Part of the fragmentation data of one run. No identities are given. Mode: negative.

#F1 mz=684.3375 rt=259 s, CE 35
- major (20-100%): 102.916, 112.985, 164.832, 313.682, 333.668, 359.214, 524.257, 601.865, 680.443

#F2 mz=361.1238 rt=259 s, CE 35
- major (20-100%): 61.988
- moderate (5-20%): 74.109, 99.971, 175.059, 212.246

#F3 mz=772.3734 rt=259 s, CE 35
- major (20-100%): 100.933, 115.920, 150.056, 158.975, 179.173, 193.015, 224.151, 224.258, 269.822, 283.317, 307.034, 379.706, 406.734, 466.674, 487.955, 499.665, 594.382, 631.297

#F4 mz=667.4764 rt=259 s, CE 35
- major (20-100%): 197.865, 267.202, 341.026, 583.188, 588.090, 612.520, 648.832, 650.864

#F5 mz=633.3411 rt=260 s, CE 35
- major (20-100%): 130.869, 214.858, 238.088, 421.428, 475.173, 517.789, 586.192

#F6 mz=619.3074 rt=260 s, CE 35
- major (20-100%): 100.933, 158.975, 200.817, 232.200, 241.119, 573.351

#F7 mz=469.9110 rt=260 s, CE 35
- major (20-100%): 104.981, 107.028, 129.975, 138.069, 139.096, 279.034, 279.184, 300.994, 301.840, 313.807, 317.344, 334.073, 363.387

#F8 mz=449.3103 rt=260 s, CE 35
- major (20-100%): 86.917, 144.905, 201.775, 279.227, 281.707

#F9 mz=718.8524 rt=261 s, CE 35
- major (20-100%): 174.955, 222.198, 310.871, 658.504, 717.108
- moderate (5-20%): 133.137, 171.011, 294.754, 423.085, 435.045

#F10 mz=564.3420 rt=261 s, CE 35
- major (20-100%): 173.408, 564.342
- moderate (5-20%): 86.319, 107.255, 123.254, 186.466, 430.292
- minor (0-5%): 80.690, 81.422, 83.192, 96.805, 106.842, 108.276, 109.391, 153.375, 192.571, 234.034, 283.522

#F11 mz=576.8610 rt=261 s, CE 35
- major (20-100%): 173.401, 173.410, 174.955, 304.912
- moderate (5-20%): 88.825, 181.536, 226.322, 437.560, 559.126

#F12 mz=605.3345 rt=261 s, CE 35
- major (20-100%): 100.933, 115.920, 158.975, 401.144, 452.519

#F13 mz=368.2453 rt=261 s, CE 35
- major (20-100%): 62.930, 199.045, 224.076, 296.096, 324.092
- moderate (5-20%): 68.959, 167.078, 183.227

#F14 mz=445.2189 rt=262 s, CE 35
- major (20-100%): 68.995, 112.985
- moderate (5-20%): 104.953, 159.158
- minor (0-5%): 100.021, 149.073

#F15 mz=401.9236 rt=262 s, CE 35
- major (20-100%): 75.066, 104.953, 114.154, 121.079, 129.975, 350.875

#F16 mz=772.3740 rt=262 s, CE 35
- major (20-100%): 92.031, 94.100, 100.933, 102.964, 104.922, 115.920, 116.036, 121.014, 128.144, 141.032, 158.974, 163.843, 178.177, 348.005, 388.397, 492.654, 556.249, 594.381

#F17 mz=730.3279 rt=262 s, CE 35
- major (20-100%): 96.999, 100.934, 104.883, 132.137, 155.900, 158.975, 276.062, 279.937, 291.774, 462.286, 552.340, 566.489, 594.386, 601.341, 610.461, 684.434

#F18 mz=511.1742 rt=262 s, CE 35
- major (20-100%): 102.002, 102.956, 238.871, 238.930, 260.882, 306.918, 315.061, 333.072, 356.122, 364.398, 465.169
- moderate (5-20%): 77.924, 89.999, 121.035

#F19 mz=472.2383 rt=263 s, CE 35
- major (20-100%): 80.917, 85.871, 152.822, 157.800, 271.078, 345.050, 401.686

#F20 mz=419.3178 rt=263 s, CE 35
- major (20-100%): 74.994, 89.024, 96.036, 99.122, 148.956, 153.186, 244.964, 264.932, 345.134, 351.384, 357.282, 375.272

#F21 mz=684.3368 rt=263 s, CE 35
- major (20-100%): 112.985, 188.154, 303.154, 402.172, 506.320, 512.863

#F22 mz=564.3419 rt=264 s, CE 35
- major (20-100%): 85.080, 135.997, 158.031, 185.783, 201.768, 539.648, 564.343

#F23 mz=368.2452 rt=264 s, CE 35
- major (20-100%): 183.050, 199.045, 212.930, 224.076, 296.097, 324.091
- moderate (5-20%): 63.002, 64.010, 70.989, 153.942, 154.853, 264.035, 313.736, 318.336, 363.872

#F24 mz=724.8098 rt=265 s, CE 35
- major (20-100%): 112.986, 165.100, 248.900, 316.889, 384.874, 495.934, 502.930, 541.012, 693.474

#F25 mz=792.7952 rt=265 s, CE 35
- major (20-100%): 86.940, 89.862, 122.141, 125.076, 127.027, 134.121, 140.135, 252.188, 452.861, 648.759

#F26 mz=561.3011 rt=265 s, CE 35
- major (20-100%): 112.985, 140.116, 239.089, 301.899, 310.667, 395.720, 442.667, 543.474

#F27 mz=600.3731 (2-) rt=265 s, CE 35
- major (20-100%): 147.298, 147.308, 147.318, 173.407
- moderate (5-20%): 147.289, 147.327, 147.335, 147.370, 191.946, 212.168, 363.573, 363.636, 371.172, 435.602, 524.648, 548.161, 670.908, 1031.381

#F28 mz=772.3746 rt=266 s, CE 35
- major (20-100%): 100.933, 115.920, 138.031, 158.974, 462.285, 525.849, 559.310, 594.382, 681.978

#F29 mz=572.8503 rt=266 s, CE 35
- major (20-100%): 82.914, 128.983, 160.008, 164.926, 242.197, 334.219, 404.110, 470.454, 480.295, 495.264

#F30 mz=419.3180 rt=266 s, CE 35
- major (20-100%): 89.024, 148.956, 158.153, 268.207, 398.012

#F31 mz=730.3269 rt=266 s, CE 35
- major (20-100%): 100.934, 101.894, 119.007, 158.975, 211.023, 359.660, 462.287, 491.121, 552.337, 594.384, 600.417, 684.435

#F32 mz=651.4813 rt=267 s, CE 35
- major (20-100%): 93.920, 104.962, 134.910, 159.203, 174.955, 220.229, 255.132, 287.965, 390.108, 461.804

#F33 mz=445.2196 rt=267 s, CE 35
- major (20-100%): 68.995, 112.985
- moderate (5-20%): 66.020, 393.341
- minor (0-5%): 87.870, 88.027

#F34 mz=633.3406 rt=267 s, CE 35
- major (20-100%): 104.918, 151.147, 275.178, 328.167, 435.171, 605.172

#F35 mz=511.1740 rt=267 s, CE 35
- major (20-100%): 72.065, 102.956, 188.141, 228.013, 238.930, 304.953, 315.061, 325.812, 333.072, 348.745, 444.288, 465.169

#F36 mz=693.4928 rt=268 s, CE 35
- major (20-100%): 104.973, 106.855, 144.826, 297.019, 312.154, 321.713, 647.529

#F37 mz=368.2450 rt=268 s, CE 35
- major (20-100%): 199.044, 224.076, 296.097, 324.092
- moderate (5-20%): 156.997, 183.050, 285.936

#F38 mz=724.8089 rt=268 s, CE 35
- major (20-100%): 88.062, 112.986, 121.853, 216.904, 220.256, 248.899, 249.918, 316.888, 532.774, 561.973, 577.325

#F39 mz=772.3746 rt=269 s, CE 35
- major (20-100%): 99.072, 100.933, 102.078, 104.935, 106.893, 115.920, 145.912, 158.975, 165.854, 373.354, 470.376, 522.627, 594.381, 605.294, 614.604

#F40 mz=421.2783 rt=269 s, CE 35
- major (20-100%): 83.949, 89.024, 107.998, 148.956, 176.046, 357.283

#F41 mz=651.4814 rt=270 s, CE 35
- major (20-100%): 174.955, 197.949, 248.196, 292.367, 303.897, 311.197, 378.201, 378.972, 429.226, 515.255, 581.182, 619.967

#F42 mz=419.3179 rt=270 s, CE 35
- major (20-100%): 82.104, 89.024, 135.151, 148.956, 175.840, 213.185, 216.943, 414.503

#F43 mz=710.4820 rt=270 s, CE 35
- major (20-100%): 110.049, 159.975, 231.126, 251.900, 266.287, 301.261, 385.854

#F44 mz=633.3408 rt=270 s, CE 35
- major (20-100%): 103.122, 199.832, 222.275, 245.756, 336.191, 372.289, 416.797, 419.179, 598.665

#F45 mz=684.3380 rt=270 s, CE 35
- major (20-100%): 99.116, 112.985, 132.109, 144.081, 233.124, 294.046, 418.350, 506.319, 638.416

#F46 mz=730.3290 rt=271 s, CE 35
- major (20-100%): 100.934, 158.975, 318.837, 462.288, 552.339, 594.386, 684.436
- moderate (5-20%): 116.090, 130.846, 346.857, 590.940, 685.471

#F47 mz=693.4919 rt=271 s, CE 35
- major (20-100%): 85.037, 91.055, 274.258, 344.850

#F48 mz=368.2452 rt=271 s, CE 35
- major (20-100%): 199.045, 224.077, 296.097, 324.092
- moderate (5-20%): 74.033, 128.130, 183.049, 186.988, 364.827

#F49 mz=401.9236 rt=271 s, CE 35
- major (20-100%): 110.035, 129.975, 133.039, 173.126, 180.981

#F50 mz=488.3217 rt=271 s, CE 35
- major (20-100%): 70.940, 84.008, 84.078, 136.997, 156.852, 236.012, 250.105, 407.684

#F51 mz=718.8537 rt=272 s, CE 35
- major (20-100%): 174.956, 254.128, 275.806, 310.931, 480.070, 611.492, 672.363

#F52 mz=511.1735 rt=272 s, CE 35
- major (20-100%): 102.956, 112.985, 238.930, 260.882, 315.062, 333.072, 465.168
- moderate (5-20%): 83.110, 119.038, 137.886, 207.038, 248.960, 300.215, 354.972, 396.837, 457.360, 471.464

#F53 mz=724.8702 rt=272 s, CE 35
- major (20-100%): 112.986, 139.843, 195.952, 248.899, 316.947, 423.215, 452.865, 461.442, 498.737, 528.468, 582.977, 610.834

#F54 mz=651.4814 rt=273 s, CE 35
- major (20-100%): 78.904, 108.046, 157.808, 174.956, 175.934, 190.785, 242.943, 281.061, 315.974, 387.778

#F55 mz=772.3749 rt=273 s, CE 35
- major (20-100%): 99.031, 100.933, 103.933, 104.948, 126.068, 158.975, 191.161, 302.063, 392.907, 462.286, 468.734, 594.385

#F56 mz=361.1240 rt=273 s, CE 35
- major (20-100%): 61.988, 147.311, 173.406
- moderate (5-20%): 102.374, 143.376, 147.283, 147.293, 147.302, 147.320, 147.330, 147.338, 152.550

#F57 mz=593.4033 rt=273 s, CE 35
- major (20-100%): 104.963, 176.209, 277.313, 320.957, 408.259, 447.426, 484.003

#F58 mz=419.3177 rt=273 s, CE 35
- major (20-100%): 89.024, 90.068, 104.964, 148.956, 238.187, 357.281

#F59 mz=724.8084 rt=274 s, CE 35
- major (20-100%): 91.027, 105.000, 112.985, 139.095, 161.010, 202.867, 220.110, 240.155, 248.900, 316.888, 343.022, 362.833, 384.875, 499.414, 537.266, 542.844, 581.965

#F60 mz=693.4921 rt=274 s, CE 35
- major (20-100%): 348.762, 404.298, 516.203, 647.532

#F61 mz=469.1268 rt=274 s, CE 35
- major (20-100%): 87.083, 92.990, 107.934, 112.985, 122.857, 128.076, 173.920, 198.852, 210.766, 239.181, 333.071, 402.749, 423.121

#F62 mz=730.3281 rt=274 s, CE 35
- major (20-100%): 100.934, 339.789, 462.287, 552.339, 594.386, 684.437
- moderate (5-20%): 100.887, 246.990, 324.864, 422.310

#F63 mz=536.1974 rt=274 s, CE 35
- major (20-100%): 131.148, 222.992, 225.998, 234.194, 312.076, 312.282, 358.095, 471.256, 490.192

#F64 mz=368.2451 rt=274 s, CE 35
- major (20-100%): 199.044, 224.076, 296.097, 324.092
- moderate (5-20%): 64.044, 68.974, 110.009, 111.999, 140.163, 181.034, 183.050, 264.033, 268.066

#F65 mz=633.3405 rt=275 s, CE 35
- major (20-100%): 92.034, 113.037, 125.066, 275.193, 277.947, 310.297, 311.286, 334.876, 445.349, 546.069, 564.944, 627.408

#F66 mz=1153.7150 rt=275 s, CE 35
- major (20-100%): 216.754, 290.086, 429.762, 618.480, 703.183, 956.336, 1015.506, 1153.717
- moderate (5-20%): 107.955, 128.135, 139.934, 147.928, 181.957, 240.728, 245.213

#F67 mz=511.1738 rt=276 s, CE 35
- major (20-100%): 102.956, 238.870, 238.930, 315.062, 333.072, 465.167
- moderate (5-20%): 96.874, 112.985, 152.051, 170.944, 212.184, 228.015, 306.918

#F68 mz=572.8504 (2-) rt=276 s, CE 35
- major (20-100%): 173.400, 173.409, 526.337
- moderate (5-20%): 112.985, 140.523, 164.926, 181.469, 194.163, 234.282, 280.951, 284.151, 306.365, 339.875, 343.414, 484.867, 1012.701, 1050.898, 1108.235

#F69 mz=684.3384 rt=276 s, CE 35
- major (20-100%): 112.985, 150.088, 506.320, 613.768, 638.419, 654.657, 664.743, 665.839

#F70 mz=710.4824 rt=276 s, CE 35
- major (20-100%): 210.772, 240.064, 301.239, 308.964, 318.835, 368.947, 607.484

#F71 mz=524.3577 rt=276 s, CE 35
- major (20-100%): 72.954, 105.036, 154.818, 224.072, 454.747

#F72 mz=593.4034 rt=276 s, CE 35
- major (20-100%): 74.217, 78.124, 98.632, 101.169, 122.455, 173.401, 173.411, 202.307, 403.370, 475.128
- moderate (5-20%): 430.076

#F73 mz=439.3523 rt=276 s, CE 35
- major (20-100%): 86.020, 105.911, 122.879, 158.164, 171.811, 198.189, 277.705, 299.351, 352.144, 367.454, 434.395

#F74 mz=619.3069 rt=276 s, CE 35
- major (20-100%): 100.933, 115.920, 158.975
- moderate (5-20%): 155.944, 204.223, 206.138, 224.857, 280.076, 527.785, 580.133, 610.417

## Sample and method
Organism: Homo sapiens
MS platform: Obitrap ID-X Tribrid
Time: 2-10 days (fresh, pre-placement)
Clinical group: deceased body donor
Decomposition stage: Fresh
Material: tibial bone
Method: HILIC, negative ESI, metabolomics
Study: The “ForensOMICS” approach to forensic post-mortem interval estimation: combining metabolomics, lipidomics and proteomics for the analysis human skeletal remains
